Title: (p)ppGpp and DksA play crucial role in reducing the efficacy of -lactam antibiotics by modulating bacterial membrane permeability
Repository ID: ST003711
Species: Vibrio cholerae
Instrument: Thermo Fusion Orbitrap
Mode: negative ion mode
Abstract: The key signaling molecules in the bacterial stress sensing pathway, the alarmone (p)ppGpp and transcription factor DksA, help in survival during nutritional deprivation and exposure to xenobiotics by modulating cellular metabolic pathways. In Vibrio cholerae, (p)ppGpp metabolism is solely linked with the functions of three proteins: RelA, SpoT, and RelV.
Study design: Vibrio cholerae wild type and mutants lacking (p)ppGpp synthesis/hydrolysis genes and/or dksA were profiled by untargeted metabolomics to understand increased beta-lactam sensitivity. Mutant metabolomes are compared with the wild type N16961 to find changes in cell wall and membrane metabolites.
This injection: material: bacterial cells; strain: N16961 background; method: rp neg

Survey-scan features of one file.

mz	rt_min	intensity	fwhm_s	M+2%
139.0763	6.04	2.6e4	19	-
259.1301	6.04	1.2e4	7	-
114.9896	6.04	7.6e3	71	-
385.8738	6.04	3.7e3	21	-
453.8676	6.04	3.6e3	23	-
153.8998	6.04	3.5e3	27	-
142.9924	6.04	3.4e3	12	-
148.9389	6.04	3.1e3	16	-
164.0352	6.04	2.6e3	9	-
314.2087	6.07	2.0e4	7	-
806.1326	6.07	1.6e4	5	-
91.2350	6.07	7.0e3	19	-
135.0311	6.07	4.2e3	53	-
403.8787	6.07	3.9e3	32	-
90.9932	6.10	2.1e4	7	-
90.7730	6.10	6.5e3	27	-
324.9427	6.10	4.2e3	19	-
186.9823	6.10	4.2e3	14	-
191.0197	6.10	3.2e3	37	-
302.9911	6.10	3.2e3	25	-
349.0130	6.10	3.1e3	21	-
115.0147	6.13	4.9e3	76	-
650.8684	6.13	4.7e3	27	-
173.1182	6.13	4.6e3	68	-
417.8998	6.13	3.7e3	28	-
179.9811	6.13	3.6e3	66	-
141.0192	6.13	3.2e3	16	-
73.0293	6.16	4.4e3	101	-
377.0056	6.16	4.1e3	28	-
554.8906	6.16	3.8e3	16	-
230.9000	6.16	3.7e3	18	-
113.9260	6.16	3.5e3	18	-
228.9028	6.16	3.5e3	12	-
393.8501	6.16	3.2e3	16	-
88.0120	6.19	4.4e3	46	-
317.0067	6.19	3.6e3	9	-
83.0500	6.19	2.6e3	18	-
121.0293	6.22	2.6e4	342	-
169.9916	6.22	9.5e3	7	-
367.9186	6.22	3.6e3	9	-
